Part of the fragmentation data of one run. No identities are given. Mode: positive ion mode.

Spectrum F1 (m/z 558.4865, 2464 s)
Product m/z | 156.1370 | 161.9141 | 187.1912 | 259.1148 | 287.7842 | 310.2820 | 403.2780 | 416.1168 | 487.8676 | 490.3083 | 515.2570 | 555.3268 | 555.3627 | 555.8690 | 556.2112 | 556.2722 | 556.3378 | 558.4846
rel. int. | 85 | 102 | 119 | 90 | 93 | 95 | 93 | 93 | 112 | 93 | 83 | 107 | 90 | 166 | 93 | 93 | 115 | 999

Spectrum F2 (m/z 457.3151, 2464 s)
Product m/z | 155.1150 | 224.0978 | 300.6728 | 301.1661 | 343.9692 | 349.2495 | 391.1830 | 411.3321 | 413.2863 | 413.7109 | 415.2249 | 419.2256 | 425.2482 | 437.4182 | 454.3723 | 455.2788 | 455.3350 | 457.3129
rel. int. | 244 | 154 | 159 | 194 | 149 | 199 | 179 | 194 | 139 | 149 | 169 | 169 | 169 | 154 | 189 | 129 | 109 | 999

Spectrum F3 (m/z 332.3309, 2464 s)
Product m/z | 241.2655 | 260.1337 | 291.0588 | 294.1472 | 307.0610 | 327.0201 | 330.1379 | 332.3269
rel. int. | 300 | 231 | 212 | 256 | 106 | 306 | 219 | 999

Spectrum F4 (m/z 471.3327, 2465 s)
Product m/z | 235.1980 | 242.1713 | 316.2791 | 323.0909 | 343.2262 | 344.2422 | 346.8295 | 353.2432 | 403.2980 | 425.2974 | 425.3343 | 433.2900 | 443.2598 | 450.0846 | 451.3383 | 468.3338 | 469.3033 | 471.3308
rel. int. | 307 | 285 | 264 | 200 | 250 | 342 | 250 | 264 | 235 | 257 | 314 | 171 | 207 | 293 | 171 | 221 | 999 | 671

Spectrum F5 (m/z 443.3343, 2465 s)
Product m/z | 167.1220 | 245.1355 | 256.8186 | 262.1291 | 276.1618 | 278.2077 | 330.1921 | 380.4309 | 419.2459 | 425.2933 | 426.3889 | 440.3258 | 441.2568 | 441.2916 | 441.3197 | 441.3654 | 441.4197 | 443.3335
rel. int. | 182 | 50 | 170 | 158 | 120 | 137 | 162 | 178 | 124 | 50 | 108 | 174 | 145 | 153 | 108 | 137 | 37 | 999

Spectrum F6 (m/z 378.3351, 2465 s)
Product m/z | 167.9894 | 193.0778 | 227.1293 | 254.0632 | 256.2549 | 303.0809 | 305.2240 | 310.2049 | 313.2734 | 332.2947 | 359.8928 | 361.2483 | 375.3056 | 376.3309
rel. int. | 660 | 829 | 694 | 592 | 846 | 237 | 491 | 643 | 660 | 559 | 406 | 626 | 999 | 575

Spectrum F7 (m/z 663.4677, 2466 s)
Product m/z | 180.1179 | 184.0757 | 191.1305 | 219.8054 | 273.1958 | 288.9221 | 331.2191 | 423.7447 | 465.9529 | 554.9036 | 600.3625 | 626.3333 | 659.9249 | 661.3917 | 661.4361 | 661.4748 | 661.4955 | 663.4603
rel. int. | 266 | 277 | 282 | 302 | 292 | 307 | 302 | 271 | 282 | 266 | 251 | 261 | 287 | 430 | 507 | 369 | 353 | 999

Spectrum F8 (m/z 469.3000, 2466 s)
Product m/z | 209.9597 | 296.9743 | 311.1968 | 319.2033 | 343.2137 | 344.2315 | 370.2838 | 380.3379 | 439.2833 | 458.4292 | 463.7793 | 466.3307 | 466.3994 | 467.2544 | 467.2835 | 467.3362 | 467.4048 | 469.2982
rel. int. | 154 | 154 | 268 | 194 | 171 | 228 | 131 | 166 | 188 | 188 | 285 | 126 | 154 | 217 | 205 | 211 | 200 | 999

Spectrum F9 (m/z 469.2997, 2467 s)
Product m/z | 133.0851 | 161.0701 | 243.1191 | 330.6727 | 343.1894 | 343.2233 | 344.2236 | 409.3744 | 420.3050 | 453.3343 | 466.3348 | 466.8374 | 467.2499 | 467.3170 | 467.5207
rel. int. | 301 | 287 | 520 | 178 | 534 | 711 | 233 | 301 | 479 | 260 | 342 | 643 | 369 | 999 | 301

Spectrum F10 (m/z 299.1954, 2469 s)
Product m/z | 91.9784 | 197.0483 | 230.8988 | 256.1170 | 296.2334 | 297.2406 | 299.1926
rel. int. | 164 | 192 | 137 | 150 | 119 | 132 | 999

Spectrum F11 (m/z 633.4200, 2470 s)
Product m/z | 177.1142 | 195.8026 | 259.1778 | 262.9819 | 283.1937 | 349.2245 | 349.2505 | 357.2369 | 375.2733 | 396.2079 | 417.2151 | 422.3402 | 447.2987 | 519.9280 | 554.3723 | 608.1073 | 615.5735 | 631.4407
rel. int. | 760 | 760 | 999 | 661 | 731 | 858 | 689 | 788 | 760 | 619 | 661 | 633 | 633 | 816 | 816 | 675 | 746 | 746

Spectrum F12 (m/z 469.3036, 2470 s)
Product m/z | 123.1298 | 134.0797 | 188.0348 | 202.1159 | 203.0612 | 222.9197 | 223.1187 | 299.2596 | 305.0178 | 305.1811 | 335.1886 | 343.2160 | 362.1658 | 367.3077 | 425.2506 | 467.2855 | 467.3448 | 469.3018
rel. int. | 255 | 248 | 312 | 234 | 234 | 234 | 354 | 298 | 227 | 390 | 312 | 326 | 326 | 312 | 234 | 539 | 559 | 999

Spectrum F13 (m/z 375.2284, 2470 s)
Product m/z | 131.0486 | 238.0049 | 238.0448 | 297.1582 | 299.8826 | 310.8098 | 317.1838 | 319.1558 | 320.1762 | 372.1558 | 375.2278
rel. int. | 134 | 142 | 150 | 150 | 25 | 84 | 121 | 171 | 155 | 125 | 999

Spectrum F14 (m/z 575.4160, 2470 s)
Product m/z | 155.0252 | 171.1373 | 242.0250 | 270.2284 | 299.1874 | 305.8102 | 321.1803 | 324.3275 | 356.1516 | 387.2155 | 401.2664 | 427.2540 | 439.1607 | 481.0252 | 526.4410 | 572.3535 | 573.3648 | 573.4086
rel. int. | 749 | 549 | 566 | 716 | 516 | 816 | 583 | 649 | 549 | 549 | 833 | 766 | 533 | 699 | 766 | 616 | 549 | 999

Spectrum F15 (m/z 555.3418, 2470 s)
Product m/z | 176.9978 | 247.1217 | 252.2652 | 264.2668 | 299.1983 | 347.2097 | 349.1977 | 356.8762 | 398.1616 | 407.2112 | 427.7803 | 463.2038 | 509.3905 | 544.8486 | 553.2452 | 553.3334 | 553.3945 | 555.3499
rel. int. | 319 | 269 | 248 | 319 | 666 | 298 | 248 | 248 | 255 | 248 | 255 | 241 | 312 | 241 | 439 | 248 | 411 | 999

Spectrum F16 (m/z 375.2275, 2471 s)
Product m/z | 117.0616 | 123.0637 | 131.0692 | 228.1666 | 268.9782 | 284.2724 | 309.1822 | 316.1437 | 333.1388 | 335.0906 | 335.8517 | 339.3298 | 360.1105 | 373.1618 | 375.2277
rel. int. | 186 | 271 | 234 | 144 | 186 | 122 | 186 | 133 | 181 | 96 | 207 | 64 | 223 | 133 | 999

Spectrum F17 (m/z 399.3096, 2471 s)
Product m/z | 124.9992 | 146.1036 | 159.1101 | 189.1627 | 195.0161 | 215.1773 | 241.1907 | 253.2707 | 269.2130 | 283.2274 | 295.2386 | 299.1945 | 357.1282 | 365.3091 | 381.3090 | 381.3533 | 396.3111 | 397.3205
rel. int. | 725 | 451 | 506 | 424 | 438 | 520 | 520 | 548 | 575 | 629 | 533 | 520 | 561 | 588 | 999 | 616 | 438 | 602

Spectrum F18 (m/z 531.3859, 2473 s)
Product m/z | 136.0651 | 148.9779 | 234.0433 | 250.2863 | 262.2478 | 262.8535 | 318.1343 | 385.2625 | 424.3171 | 489.3216 | 499.5039 | 500.4732 | 515.3238 | 516.4709 | 518.4905 | 528.4058 | 529.3738 | 531.3846
rel. int. | 97 | 120 | 77 | 92 | 138 | 70 | 72 | 81 | 79 | 90 | 72 | 72 | 72 | 95 | 86 | 65 | 149 | 999

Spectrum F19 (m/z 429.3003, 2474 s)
Product m/z | 135.1252 | 270.1573 | 270.8245 | 312.3024 | 336.1805 | 347.2922 | 383.0452 | 385.4306 | 388.1916 | 388.3170 | 391.2967 | 392.3476 | 409.3218 | 409.3499 | 414.4671 | 427.2470 | 427.3003 | 429.3027
rel. int. | 141 | 141 | 146 | 217 | 240 | 146 | 160 | 132 | 160 | 207 | 179 | 160 | 155 | 141 | 137 | 297 | 556 | 999

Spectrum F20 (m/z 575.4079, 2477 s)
Product m/z | 158.0707 | 208.0333 | 253.1445 | 294.3069 | 299.1964 | 300.2001 | 339.2204 | 402.2278 | 474.7883 | 475.4255 | 544.2790 | 563.9749 | 571.3704 | 572.4383 | 573.2874 | 573.4219 | 573.8827 | 575.4155
rel. int. | 250 | 141 | 186 | 150 | 191 | 182 | 182 | 173 | 177 | 241 | 186 | 182 | 227 | 186 | 200 | 313 | 182 | 999

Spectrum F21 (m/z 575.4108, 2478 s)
Product m/z | 184.0780 | 292.1618 | 299.2028 | 300.1863 | 375.2471 | 435.0584 | 487.3179 | 505.3560 | 519.4804 | 533.3126 | 537.9836 | 572.1454 | 572.3214 | 573.3457 | 573.3940 | 573.4446 | 573.4779 | 575.4144
rel. int. | 135 | 207 | 326 | 187 | 135 | 159 | 251 | 163 | 143 | 155 | 147 | 159 | 143 | 139 | 259 | 223 | 167 | 999

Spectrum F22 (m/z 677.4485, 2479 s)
Product m/z | 177.1120 | 184.0716 | 185.0822 | 229.1381 | 252.1584 | 263.1889 | 278.0248 | 287.8411 | 348.2450 | 452.0729 | 462.2809 | 469.1381 | 507.9923 | 529.5995 | 611.9886 | 674.4743 | 675.4041 | 677.4472
rel. int. | 274 | 764 | 274 | 269 | 309 | 309 | 279 | 269 | 318 | 348 | 250 | 333 | 260 | 250 | 367 | 362 | 401 | 999

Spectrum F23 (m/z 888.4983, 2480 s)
Product m/z | 129.0918 | 146.9848 | 184.0709 | 547.4775 | 571.4823 | 636.5252 | 641.4662 | 693.4359 | 695.4444 | 701.5390 | 752.5215 | 753.5297 | 753.6307 | 754.5358 | 818.6010 | 819.5110 | 843.9982 | 878.3250
rel. int. | 250 | 451 | 478 | 244 | 266 | 239 | 375 | 543 | 266 | 266 | 239 | 999 | 239 | 619 | 239 | 271 | 282 | 326

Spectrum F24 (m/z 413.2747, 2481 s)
Product m/z | 207.0962 | 236.2902 | 237.1652 | 285.2321 | 299.1911 | 301.1400 | 310.2004 | 310.2704 | 319.3076 | 331.3446 | 338.3488 | 345.2859 | 349.2173 | 367.3308 | 371.1708 | 408.6734 | 410.2305 | 413.2805
rel. int. | 530 | 500 | 377 | 398 | 398 | 469 | 601 | 571 | 479 | 520 | 530 | 377 | 479 | 520 | 540 | 408 | 428 | 999

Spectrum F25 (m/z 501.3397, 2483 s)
Product m/z | 226.9518 | 262.2539 | 265.1017 | 299.1774 | 300.2066 | 311.2099 | 363.2416 | 368.3720 | 369.1854 | 435.1702 | 436.1659 | 450.2773 | 455.3633 | 484.3107 | 497.2261 | 499.3332 | 499.6588 | 501.3391
rel. int. | 83 | 100 | 95 | 95 | 88 | 115 | 93 | 105 | 98 | 85 | 70 | 108 | 83 | 108 | 110 | 98 | 98 | 999

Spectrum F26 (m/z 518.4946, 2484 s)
Product m/z | 142.0300 | 175.1436 | 207.0739 | 262.2545 | 263.2570 | 348.2863 | 368.1974 | 403.4496 | 429.2059 | 480.0287 | 507.8586 | 515.2883 | 515.3497 | 515.5773 | 516.2819 | 516.3528 | 516.4897 | 516.6162
rel. int. | 417 | 604 | 439 | 198 | 362 | 450 | 417 | 340 | 417 | 220 | 560 | 340 | 823 | 285 | 340 | 999 | 362 | 691

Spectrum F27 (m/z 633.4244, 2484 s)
Product m/z | 134.1078 | 173.1127 | 226.9477 | 254.1677 | 267.1753 | 357.8961 | 361.8985 | 363.9364 | 374.2237 | 377.2416 | 381.8982 | 408.2646 | 518.3849 | 553.3821 | 604.7405 | 615.8865 | 630.4502 | 631.0944
rel. int. | 616 | 698 | 725 | 999 | 711 | 930 | 821 | 821 | 752 | 629 | 711 | 643 | 643 | 643 | 643 | 670 | 752 | 629

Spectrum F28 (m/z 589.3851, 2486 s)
Product m/z | 133.0826 | 184.0707 | 235.1275 | 299.2018 | 302.1222 | 364.9723 | 459.3527 | 464.3525 | 467.2364 | 506.7428 | 526.2917 | 530.5701 | 573.3399 | 581.3762 | 585.4154 | 587.2499 | 587.3883 | 589.3846
rel. int. | 216 | 232 | 147 | 184 | 159 | 159 | 171 | 135 | 143 | 175 | 159 | 135 | 184 | 188 | 155 | 167 | 253 | 999

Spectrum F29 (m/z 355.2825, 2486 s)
Product m/z | 91.0484 | 138.1022 | 142.1223 | 153.1374 | 212.2040 | 226.1291 | 226.2457 | 237.2360 | 295.2800 | 313.2930 | 321.3105 | 338.2945 | 338.3390 | 339.3475 | 351.0298 | 353.2598 | 353.7473 | 355.2776
rel. int. | 199 | 253 | 234 | 244 | 273 | 189 | 204 | 224 | 244 | 293 | 368 | 179 | 999 | 194 | 174 | 268 | 273 | 790

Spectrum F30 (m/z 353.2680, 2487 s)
Product m/z | 133.1029 | 149.1305 | 149.8185 | 191.1779 | 197.0845 | 257.2542 | 261.2659 | 263.1044 | 283.7929 | 302.0385 | 324.3203 | 331.2900 | 332.2136 | 338.3379 | 338.3851 | 339.3397 | 351.1678 | 351.2190
rel. int. | 189 | 185 | 27 | 175 | 248 | 72 | 257 | 27 | 81 | 162 | 220 | 54 | 216 | 999 | 166 | 185 | 198 | 333

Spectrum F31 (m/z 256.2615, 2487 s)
Product m/z | 100.9619 | 173.0937 | 181.1085 | 216.8692 | 219.2093 | 233.0703 | 256.2605
rel. int. | 278 | 100 | 284 | 95 | 236 | 331 | 999

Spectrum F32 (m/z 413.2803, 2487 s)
Product m/z | 101.8549 | 161.0391 | 173.1329 | 184.0749 | 226.1644 | 251.1799 | 266.2066 | 271.2099 | 300.1959 | 301.1372 | 337.1718 | 349.2170 | 371.1820 | 381.3179 | 382.3087 | 389.1625 | 411.2376 | 413.2841
rel. int. | 375 | 580 | 357 | 366 | 357 | 312 | 348 | 303 | 446 | 339 | 384 | 357 | 375 | 482 | 303 | 482 | 348 | 999

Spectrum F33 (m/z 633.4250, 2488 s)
Product m/z | 157.1118 | 172.1089 | 183.1319 | 248.8219 | 268.1567 | 273.1848 | 293.2054 | 293.3383 | 299.1968 | 336.9747 | 362.9192 | 430.6638 | 491.3987 | 553.3519 | 574.2625 | 612.8876 | 630.4128 | 631.4034
rel. int. | 641 | 691 | 602 | 563 | 666 | 576 | 999 | 602 | 896 | 935 | 563 | 563 | 628 | 628 | 563 | 653 | 602 | 589

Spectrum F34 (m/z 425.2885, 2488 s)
Product m/z | 55.0010 | 149.1430 | 169.1198 | 195.0969 | 207.8842 | 255.0876 | 263.1373 | 323.2834 | 330.8205 | 338.0898 | 338.3421 | 355.2186 | 360.3525 | 369.2661 | 391.2099 | 406.2297 | 423.2547 | 425.2912
rel. int. | 99 | 90 | 103 | 79 | 101 | 64 | 66 | 75 | 73 | 73 | 81 | 122 | 94 | 96 | 86 | 84 | 88 | 999

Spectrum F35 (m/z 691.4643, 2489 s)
Product m/z | 136.0489 | 158.0933 | 180.1042 | 191.1235 | 219.8020 | 229.1442 | 256.1621 | 302.1810 | 339.9716 | 365.2269 | 369.8012 | 494.3445 | 515.3058 | 534.6681 | 581.6975 | 681.4587 | 689.9564 | 691.4606
rel. int. | 379 | 319 | 343 | 319 | 319 | 337 | 343 | 331 | 379 | 439 | 433 | 355 | 331 | 379 | 337 | 319 | 331 | 999

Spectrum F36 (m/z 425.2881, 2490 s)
Product m/z | 58.0810 | 127.1138 | 148.9807 | 149.1360 | 159.8133 | 205.0560 | 228.0833 | 287.2448 | 300.1800 | 311.2670 | 338.3317 | 353.2619 | 354.2792 | 416.4901 | 422.3271 | 423.2312 | 423.2823 | 425.2887
rel. int. | 60 | 50 | 50 | 86 | 60 | 99 | 82 | 76 | 101 | 73 | 69 | 69 | 91 | 58 | 41 | 125 | 84 | 999

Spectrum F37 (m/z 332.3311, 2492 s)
Product m/z | 91.0541 | 95.0861 | 125.0905 | 125.1528 | 141.1610 | 163.9468 | 190.9448 | 221.2252 | 238.8896 | 239.2401 | 240.2654 | 258.2508 | 291.9375 | 312.6923 | 313.2739 | 314.2841 | 315.2608 | 330.2095
rel. int. | 459 | 392 | 474 | 289 | 289 | 237 | 289 | 170 | 266 | 229 | 370 | 370 | 377 | 207 | 999 | 414 | 237 | 303

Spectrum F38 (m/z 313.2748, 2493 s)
Product m/z | 148.1827 | 185.1232 | 203.1179 | 226.1167 | 257.2416 | 259.2003 | 264.0439 | 269.9998 | 311.1536 | 311.2492 | 311.3185 | 311.6905 | 313.2708
rel. int. | 405 | 279 | 450 | 333 | 324 | 126 | 315 | 252 | 405 | 999 | 333 | 99 | 855

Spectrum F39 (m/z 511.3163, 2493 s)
Product m/z | 117.0959 | 131.0668 | 200.0604 | 280.2867 | 411.3266 | 422.3035 | 443.2657 | 453.3328 | 459.3774 | 471.2585 | 471.3578 | 508.2872 | 508.3276 | 508.3814 | 509.2488 | 509.3144 | 509.3996 | 511.3156
rel. int. | 486 | 274 | 283 | 248 | 274 | 292 | 389 | 354 | 327 | 292 | 362 | 362 | 300 | 310 | 460 | 265 | 433 | 999

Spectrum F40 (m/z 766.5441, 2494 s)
Product m/z | 120.9667 | 145.9907 | 164.0083 | 184.0753 | 487.2263 | 563.5405 | 598.4944 | 623.5036 | 625.5115 | 626.5125 | 627.5367 | 629.4941 | 708.5259 | 727.4701 | 730.9872 | 752.5195 | 754.5369 | 763.4976
rel. int. | 337 | 272 | 493 | 999 | 309 | 328 | 275 | 293 | 537 | 637 | 456 | 543 | 272 | 653 | 284 | 443 | 306 | 331

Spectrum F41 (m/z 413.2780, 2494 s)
Product m/z | 115.0352 | 157.0896 | 159.1123 | 163.1533 | 169.1041 | 175.1537 | 184.0832 | 270.2222 | 279.2061 | 316.8867 | 339.2457 | 358.3543 | 364.3074 | 371.1748 | 411.2305 | 411.2806 | 411.3148 | 413.2784
rel. int. | 275 | 239 | 257 | 365 | 257 | 305 | 323 | 257 | 293 | 341 | 245 | 239 | 257 | 227 | 257 | 281 | 263 | 999

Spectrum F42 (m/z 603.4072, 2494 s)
Product m/z | 206.1988 | 259.2518 | 263.2531 | 280.2737 | 291.0545 | 298.2942 | 385.1332 | 433.3219 | 439.3362 | 445.2703 | 460.4438 | 517.3791 | 566.3048 | 599.8591 | 600.8676 | 601.3864 | 601.4583 | 603.4042
rel. int. | 184 | 217 | 143 | 184 | 147 | 217 | 176 | 143 | 184 | 168 | 172 | 143 | 205 | 143 | 160 | 168 | 319 | 999

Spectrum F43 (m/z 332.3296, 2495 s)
Product m/z | 91.0483 | 109.0976 | 150.1304 | 153.1618 | 171.9187 | 213.7679 | 214.8566 | 239.2346 | 240.2454 | 241.7284 | 244.1209 | 257.2482 | 258.2506 | 275.2497 | 313.2634 | 313.2869 | 315.1688 | 332.3344
rel. int. | 159 | 224 | 159 | 144 | 133 | 177 | 144 | 274 | 501 | 133 | 224 | 141 | 148 | 144 | 999 | 462 | 180 | 339

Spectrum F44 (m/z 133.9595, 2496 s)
Product m/z | 105.9492 | 107.0717 | 118.0750 | 120.0908 | 121.0932 | 131.0579
rel. int. | 999 | 725 | 901 | 921 | 901 | 764

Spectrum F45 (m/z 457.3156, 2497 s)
Product m/z | 106.9483 | 129.9856 | 138.1208 | 166.1206 | 185.1343 | 268.3103 | 314.2694 | 355.1958 | 361.3230 | 365.7474 | 413.2692 | 454.3543 | 454.4136 | 454.7740 | 455.2363 | 455.3129 | 455.3440 | 457.3158
rel. int. | 127 | 139 | 113 | 127 | 124 | 115 | 127 | 133 | 98 | 115 | 110 | 124 | 110 | 104 | 153 | 136 | 147 | 999

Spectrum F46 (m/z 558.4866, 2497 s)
Product m/z | 121.1018 | 234.1466 | 466.8407 | 469.3661 | 472.3303 | 488.3234 | 495.6846 | 524.0539 | 531.4036 | 539.8621 | 539.9868 | 543.3698 | 551.1473 | 554.8768 | 555.3434 | 556.3553 | 556.8338 | 558.4863
rel. int. | 114 | 137 | 87 | 93 | 131 | 79 | 102 | 93 | 87 | 122 | 84 | 93 | 79 | 178 | 131 | 119 | 90 | 999

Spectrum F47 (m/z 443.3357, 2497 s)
Product m/z | 129.9856 | 242.9295 | 318.1163 | 352.8276 | 373.1237 | 376.0755 | 378.3219 | 378.3656 | 387.2592 | 404.2120 | 431.2756 | 438.2534 | 441.1847 | 441.2973 | 441.3458 | 443.3352
rel. int. | 120 | 223 | 183 | 217 | 200 | 166 | 166 | 217 | 154 | 285 | 126 | 194 | 177 | 474 | 354 | 999

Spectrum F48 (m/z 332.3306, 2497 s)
Product m/z | 91.0560 | 123.1212 | 137.1318 | 151.0895 | 152.0957 | 165.1686 | 200.1450 | 211.1855 | 221.2192 | 239.2382 | 240.2366 | 258.2571 | 278.0578 | 283.2343 | 313.2704 | 314.2780 | 330.2343 | 330.3575
rel. int. | 348 | 374 | 295 | 304 | 382 | 547 | 313 | 295 | 356 | 382 | 365 | 374 | 452 | 313 | 999 | 339 | 400 | 478

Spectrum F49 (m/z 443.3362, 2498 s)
Product m/z | 158.8415 | 161.1353 | 221.7696 | 243.2829 | 278.3396 | 287.2777 | 290.1834 | 315.1547 | 373.2119 | 405.2600 | 425.3824 | 440.3420 | 441.1845 | 441.2472 | 441.2960 | 441.3396 | 441.4561 | 443.3362
rel. int. | 103 | 103 | 90 | 100 | 193 | 127 | 155 | 114 | 162 | 107 | 169 | 114 | 103 | 138 | 234 | 251 | 90 | 999

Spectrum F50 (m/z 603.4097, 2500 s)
Product m/z | 134.0914 | 142.1245 | 173.0809 | 201.0067 | 267.1942 | 277.1433 | 397.2223 | 414.2599 | 430.3014 | 478.0169 | 527.7747 | 532.3894 | 555.0801 | 599.4501 | 600.3657 | 601.4573 | 601.5997 | 603.4059
rel. int. | 299 | 275 | 221 | 180 | 180 | 251 | 180 | 191 | 180 | 197 | 233 | 185 | 281 | 180 | 568 | 299 | 233 | 999

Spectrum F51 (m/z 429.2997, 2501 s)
Product m/z | 119.0864 | 149.0412 | 158.9647 | 226.9491 | 231.1928 | 264.2743 | 311.2947 | 317.1247 | 325.3357 | 335.2043 | 360.1417 | 403.2499 | 426.2902 | 427.1986 | 427.2473 | 427.3168 | 427.3624 | 429.3001
rel. int. | 342 | 264 | 226 | 483 | 309 | 284 | 290 | 213 | 264 | 309 | 277 | 303 | 316 | 271 | 232 | 271 | 219 | 999

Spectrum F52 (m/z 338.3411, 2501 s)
Product m/z | 112.1070 | 135.1137 | 190.2204 | 273.0840 | 283.1847 | 297.2209 | 303.3058 | 304.3143 | 318.1560 | 318.2411 | 321.3073 | 321.3365 | 322.3300 | 326.1826 | 336.1880 | 336.2178 | 336.2500 | 338.3394
rel. int. | 444 | 361 | 389 | 361 | 250 | 296 | 407 | 361 | 259 | 324 | 305 | 426 | 351 | 398 | 287 | 407 | 435 | 999

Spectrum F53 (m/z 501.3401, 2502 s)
Product m/z | 90.9784 | 121.0299 | 173.0578 | 226.9534 | 261.8554 | 362.9395 | 384.1709 | 394.2802 | 411.3682 | 419.2457 | 430.2875 | 445.3343 | 455.2160 | 457.3780 | 458.3609 | 499.3340 | 499.3591 | 501.3407
rel. int. | 300 | 284 | 251 | 366 | 295 | 191 | 207 | 295 | 229 | 279 | 224 | 295 | 197 | 186 | 191 | 251 | 377 | 999

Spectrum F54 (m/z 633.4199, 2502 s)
Product m/z | 142.0869 | 158.9649 | 197.0769 | 200.1426 | 226.9472 | 279.1802 | 313.2556 | 434.9553 | 498.2744 | 520.3335 | 565.3932 | 587.6796 | 598.4105 | 622.7700 | 631.0931 | 631.3470 | 631.4320 | 633.4193
rel. int. | 347 | 369 | 340 | 319 | 446 | 411 | 290 | 290 | 290 | 319 | 298 | 361 | 312 | 376 | 290 | 290 | 390 | 999

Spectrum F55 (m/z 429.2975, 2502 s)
Product m/z | 149.0510 | 158.9643 | 193.1551 | 226.9513 | 241.2254 | 248.2492 | 282.2419 | 311.1863 | 327.2610 | 338.0757 | 385.1694 | 396.2767 | 411.1305 | 422.9509 | 426.2864 | 427.3057 | 427.3995 | 429.2953
rel. int. | 128 | 105 | 95 | 100 | 136 | 97 | 113 | 108 | 131 | 92 | 141 | 102 | 97 | 118 | 100 | 177 | 108 | 999

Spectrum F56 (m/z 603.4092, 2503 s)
Product m/z | 140.0276 | 146.1160 | 161.0600 | 169.0503 | 224.1484 | 325.2480 | 326.1971 | 381.2419 | 381.2807 | 500.0872 | 558.4974 | 571.3714 | 588.2487 | 600.3868 | 601.3887 | 601.4613 | 601.5691 | 603.4030
rel. int. | 197 | 173 | 226 | 202 | 168 | 197 | 240 | 183 | 159 | 221 | 240 | 202 | 211 | 168 | 471 | 168 | 221 | 999

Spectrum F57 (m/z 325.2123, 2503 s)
Product m/z | 52.8995 | 177.0832 | 186.2239 | 208.0910 | 234.0954 | 249.1116 | 280.2977 | 284.3370 | 307.2003 | 321.0996 | 323.1302 | 323.1910 | 323.2196 | 323.2589 | 323.3054 | 325.2094
rel. int. | 210 | 252 | 306 | 220 | 161 | 210 | 226 | 118 | 236 | 124 | 161 | 140 | 177 | 204 | 188 | 999

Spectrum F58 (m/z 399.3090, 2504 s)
Product m/z | 167.0628 | 184.0782 | 199.0974 | 246.1825 | 246.7850 | 253.1827 | 264.2645 | 265.2772 | 327.2716 | 352.1674 | 356.9449 | 358.1368 | 396.4150 | 397.2271 | 397.3217 | 397.3578 | 397.7345 | 399.3061
rel. int. | 91 | 89 | 108 | 74 | 113 | 125 | 103 | 77 | 94 | 77 | 70 | 65 | 62 | 79 | 106 | 82 | 122 | 999

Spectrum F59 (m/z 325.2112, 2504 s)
Product m/z | 177.1677 | 206.8622 | 207.9074 | 208.8374 | 269.1517 | 270.1574 | 322.0586 | 325.2122
rel. int. | 158 | 84 | 74 | 61 | 107 | 142 | 78 | 999

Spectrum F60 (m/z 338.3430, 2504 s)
Product m/z | 111.1154 | 122.0865 | 142.1176 | 152.1475 | 166.0927 | 223.2085 | 227.1681 | 252.1302 | 254.2596 | 268.2749 | 287.1030 | 303.3091 | 321.3241 | 321.3702 | 323.7165 | 325.9600 | 336.2251 | 338.3396
rel. int. | 326 | 319 | 248 | 312 | 262 | 220 | 234 | 446 | 340 | 376 | 354 | 290 | 468 | 369 | 220 | 283 | 305 | 999

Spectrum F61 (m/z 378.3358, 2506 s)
Product m/z | 98.0936 | 182.1191 | 202.8178 | 208.1307 | 220.0495 | 222.0925 | 234.9383 | 265.0825 | 275.1344 | 289.2494 | 293.0460 | 337.2345 | 376.1776 | 376.3251 | 378.3325
rel. int. | 145 | 95 | 85 | 50 | 85 | 75 | 137 | 135 | 95 | 130 | 27 | 92 | 112 | 165 | 999

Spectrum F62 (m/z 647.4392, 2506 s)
Product m/z | 192.1225 | 207.0535 | 227.1257 | 237.1715 | 272.3019 | 343.1465 | 363.2873 | 386.2307 | 425.2676 | 467.2919 | 499.2858 | 558.4725 | 594.0052 | 632.7327 | 643.4161 | 645.3999 | 645.4849 | 647.4302
rel. int. | 220 | 268 | 272 | 296 | 258 | 258 | 263 | 249 | 196 | 244 | 210 | 253 | 296 | 191 | 277 | 210 | 612 | 999

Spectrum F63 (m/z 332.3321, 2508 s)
Product m/z | 91.0521 | 128.9538 | 141.1707 | 176.0786 | 223.0832 | 240.2682 | 257.2450 | 273.1621 | 292.1852 | 293.0764 | 313.1774 | 330.1513 | 330.2272 | 330.3284 | 332.3363
rel. int. | 259 | 294 | 153 | 176 | 129 | 188 | 329 | 135 | 241 | 88 | 253 | 276 | 82 | 165 | 999

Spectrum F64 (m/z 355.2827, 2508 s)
Product m/z | 119.0949 | 134.1122 | 149.1066 | 176.8844 | 266.1422 | 289.1683 | 314.1215 | 315.2679 | 333.0230 | 338.3364 | 339.2972 | 339.3412 | 341.2119 | 353.2200 | 353.2631 | 353.3471 | 353.6649 | 355.2815
rel. int. | 94 | 38 | 98 | 62 | 67 | 105 | 53 | 58 | 114 | 96 | 85 | 54 | 60 | 40 | 129 | 56 | 27 | 999

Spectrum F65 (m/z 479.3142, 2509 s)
Product m/z | 149.1357 | 172.9345 | 218.0807 | 222.8578 | 281.1167 | 365.1508 | 391.3120 | 406.6584 | 413.2571 | 435.2615 | 441.3352 | 465.3495 | 476.4133 | 476.4231 | 477.3038 | 477.3280 | 477.3816 | 477.4133
rel. int. | 610 | 626 | 711 | 999 | 762 | 626 | 525 | 813 | 677 | 643 | 610 | 626 | 525 | 677 | 525 | 728 | 559 | 559

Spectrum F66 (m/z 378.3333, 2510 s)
Product m/z | 133.0988 | 138.1234 | 149.0631 | 149.0947 | 165.0539 | 233.2078 | 239.1482 | 291.2690 | 305.1787 | 332.2148 | 335.1752 | 347.3999 | 373.8046 | 374.3737 | 376.1880 | 376.2421 | 376.3194 | 378.3375
rel. int. | 129 | 140 | 147 | 108 | 122 | 115 | 122 | 111 | 162 | 140 | 115 | 108 | 83 | 75 | 126 | 129 | 79 | 999

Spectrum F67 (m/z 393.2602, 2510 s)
Product m/z | 184.0702 | 227.1292 | 280.1844 | 289.1722 | 303.0946 | 305.1578 | 325.2122 | 325.2711 | 326.2258 | 342.9925 | 349.2332 | 379.3378 | 391.1789 | 391.2765 | 391.3151 | 393.2639
rel. int. | 322 | 179 | 112 | 143 | 291 | 125 | 999 | 67 | 170 | 242 | 103 | 143 | 112 | 336 | 179 | 667

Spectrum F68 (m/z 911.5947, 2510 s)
Product m/z | 157.1024 | 184.0786 | 249.0299 | 252.1650 | 381.3194 | 479.2840 | 512.8358 | 522.4811 | 553.3307 | 575.5329 | 595.4758 | 597.4782 | 606.5659 | 726.5518 | 752.5257 | 753.5273 | 909.6750 | 911.5917
rel. int. | 240 | 405 | 205 | 375 | 195 | 295 | 345 | 215 | 245 | 240 | 205 | 215 | 245 | 305 | 255 | 260 | 295 | 999

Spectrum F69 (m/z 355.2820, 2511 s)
Product m/z | 178.1433 | 188.1474 | 242.2736 | 260.1339 | 261.3025 | 265.2581 | 302.2024 | 311.2110 | 312.3275 | 314.1787 | 332.3130 | 336.3415 | 338.3469 | 340.3648 | 353.2508 | 353.2820 | 353.3181 | 355.2807
rel. int. | 80 | 120 | 96 | 123 | 83 | 113 | 139 | 73 | 73 | 133 | 113 | 129 | 159 | 113 | 123 | 139 | 163 | 999

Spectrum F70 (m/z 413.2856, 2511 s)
Product m/z | 232.1828 | 245.9177 | 256.7677 | 261.1515 | 265.0962 | 273.0382 | 319.3029 | 358.0883 | 372.1498 | 389.1683 | 397.3029 | 399.1003 | 402.7114 | 410.3409 | 411.1751 | 411.2759 | 411.3122 | 413.2887
rel. int. | 110 | 131 | 119 | 161 | 131 | 116 | 110 | 231 | 155 | 119 | 113 | 85 | 131 | 97 | 107 | 116 | 104 | 999

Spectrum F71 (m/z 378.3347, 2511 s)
Product m/z | 138.8490 | 164.1077 | 209.0532 | 246.2171 | 249.0709 | 274.7165 | 277.1277 | 300.1457 | 301.7497 | 309.9880 | 317.2100 | 339.0089 | 363.2922 | 374.4010 | 376.1791 | 376.3119 | 378.3351
rel. int. | 255 | 274 | 267 | 280 | 185 | 255 | 261 | 229 | 172 | 382 | 210 | 38 | 191 | 115 | 426 | 191 | 999

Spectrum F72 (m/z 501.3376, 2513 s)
Product m/z | 139.0761 | 158.9871 | 169.0811 | 226.9732 | 325.2109 | 353.2464 | 376.1761 | 403.3374 | 433.3680 | 435.2826 | 436.4034 | 467.2967 | 496.5354 | 498.5225 | 499.3548 | 499.4286 | 499.6552 | 501.3357
rel. int. | 182 | 303 | 247 | 207 | 156 | 141 | 227 | 146 | 172 | 187 | 141 | 166 | 151 | 217 | 267 | 172 | 156 | 999

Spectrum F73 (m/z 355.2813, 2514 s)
Product m/z | 93.0689 | 125.0929 | 150.1332 | 160.1905 | 226.1384 | 247.2445 | 282.8836 | 289.1451 | 314.2879 | 331.3239 | 339.1666 | 339.2835 | 339.3358 | 339.3674 | 347.7224 | 349.3187 | 353.2561 | 355.2803
rel. int. | 66 | 77 | 85 | 79 | 83 | 97 | 101 | 74 | 72 | 101 | 97 | 157 | 87 | 68 | 83 | 77 | 221 | 999

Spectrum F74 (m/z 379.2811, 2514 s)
Product m/z | 261.2284 | 271.2437 | 280.9105 | 291.1469 | 293.1930 | 317.1707 | 323.1730 | 364.1603 | 376.0955 | 376.2459 | 376.3192 | 377.2130 | 379.2799
rel. int. | 203 | 263 | 95 | 351 | 209 | 175 | 189 | 257 | 67 | 95 | 297 | 243 | 999

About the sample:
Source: Mus musculus
MS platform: maXis
Sample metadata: material: brain
Project: Autism MIA mouse model 20140808
Repository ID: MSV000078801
